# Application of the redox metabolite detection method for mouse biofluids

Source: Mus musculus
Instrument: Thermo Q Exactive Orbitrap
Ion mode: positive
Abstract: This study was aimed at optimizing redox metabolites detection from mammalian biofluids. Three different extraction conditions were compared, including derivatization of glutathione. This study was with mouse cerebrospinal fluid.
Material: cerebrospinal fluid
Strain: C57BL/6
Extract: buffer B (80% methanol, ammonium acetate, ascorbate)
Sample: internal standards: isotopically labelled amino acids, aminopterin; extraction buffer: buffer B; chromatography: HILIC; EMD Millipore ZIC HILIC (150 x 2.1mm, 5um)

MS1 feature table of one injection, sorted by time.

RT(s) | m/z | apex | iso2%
1208 | 348.877 | 1.9e4 | -
1208 | 476.198 | 1.8e4 | -
1208 | 197.117 | 1.6e4 | -
1210 | 462.819 | 7.8e4 | -
1210 | 562.768 | 2.7e4 | -
1210 | 436.840 | 2.6e4 | -
1210 | 366.868 | 2.2e4 | -
1210 | 173.165 | 1.7e4 | -
1211 | 139.018 | 4.4e4 | -
1211 | 330.876 | 2.5e4 | -
1211 | 292.882 | 2.2e4 | -
1211 | 252.889 | 1.8e4 | -
1211 | 155.047 | 1.7e4 | -
1211 | 203.955 | 1.6e4 | -
1213 | 224.912 | 4.4e4 | -
1213 | 430.823 | 3.3e4 | -
1213 | 302.902 | 1.9e4 | -
1215 | 334.873 | 4.1e4 | -
1215 | 620.435 | 1.9e4 | -
1216 | 412.821 | 5.0e4 | -
1216 | 390.830 | 4.4e4 | -
1216 | 240.930 | 2.7e4 | -
1216 | 258.888 | 2.2e4 | -
1216 | 382.842 | 2.0e4 | -
1216 | 518.786 | 1.8e4 | -
1216 | 584.757 | 1.7e4 | -
1216 | 113.071 | 1.7e4 | -
1216 | 89.107 | 1.6e4 | -
1216 | 256.904 | 1.5e4 | -
1218 | 232.040 | 2.2e4 | -
1218 | 668.730 | 2.1e4 | -
1218 | 230.175 | 1.7e4 | -
1218 | 416.372 | 1.6e4 | -
1219 | 332.998 | 2.5e4 | -
1219 | 400.856 | 2.0e4 | -
1219 | 220.133 | 2.0e4 | -
1219 | 573.220 | 2.0e4 | -
1219 | 496.793 | 1.9e4 | -
1219 | 100.039 | 1.8e4 | -
1219 | 314.146 | 1.6e4 | -
1221 | 268.902 | 2.7e4 | -
1221 | 535.264 | 2.6e4 | -
1221 | 327.077 | 1.8e4 | -
1221 | 333.165 | 1.7e4 | -
1221 | 308.855 | 1.5e4 | -
1221 | 145.122 | 1.5e4 | -
1221 | 146.081 | 1.4e4 | -
1222 | 372.829 | 4.7e4 | -
1222 | 332.005 | 2.1e4 | -
1222 | 446.797 | 1.8e4 | -
1222 | 123.092 | 1.5e4 | -
1224 | 139.018 | 5.4e4 | -
1224 | 428.795 | 2.2e4 | -
1224 | 244.190 | 1.5e4 | -
1225 | 180.102 | 1.7e4 | -
1225 | 163.029 | 1.6e4 | -
1227 | 324.859 | 4.2e4 | -
1227 | 405.299 | 1.8e4 | -
1227 | 238.891 | 1.6e4 | -
1227 | 182.009 | 1.4e4 | -
1228 | 316.870 | 2.5e4 | -
1228 | 404.824 | 2.3e4 | -
1228 | 406.804 | 2.0e4 | -
1228 | 355.105 | 2.0e4 | -
1228 | 201.160 | 1.8e4 | -
1228 | 116.071 | 1.6e4 | -
1228 | 154.050 | 1.4e4 | -
1230 | 322.831 | 4.6e4 | -
1230 | 178.903 | 4.5e4 | -
1230 | 196.938 | 4.2e4 | -
1230 | 760.218 | 1.6e4 | -
1230 | 434.830 | 1.4e4 | -
1231 | 200.894 | 7.3e4 | -
1231 | 162.899 | 6.9e4 | -
1231 | 139.018 | 5.9e4 | -
1231 | 234.869 | 4.3e4 | -
1231 | 202.917 | 3.7e4 | -
1231 | 300.841 | 3.5e4 | -
1231 | 350.847 | 2.2e4 | -
1231 | 74.098 | 2.0e4 | -
1231 | 139.087 | 1.9e4 | -
1231 | 217.107 | 1.9e4 | -
1231 | 494.767 | 1.8e4 | -
1231 | 473.131 | 1.8e4 | -
1233 | 94.930 | 3.8e4 | -
1234 | 78.956 | 6.6e4 | -
1234 | 216.868 | 2.0e4 | -
1234 | 202.892 | 1.6e4 | -
1236 | 282.839 | 6.2e4 | -
1236 | 340.833 | 2.9e4 | -
1236 | 125.037 | 1.8e4 | -
1236 | 197.117 | 1.6e4 | -
1236 | 328.873 | 1.5e4 | -
1237 | 98.984 | 3.4e4 | -
1237 | 178.873 | 2.4e4 | -
1237 | 177.112 | 2.1e4 | -
1237 | 280.162 | 2.0e4 | -
1237 | 277.094 | 1.9e4 | -
1237 | 127.050 | 1.9e4 | -
1237 | 416.830 | 1.8e4 | -
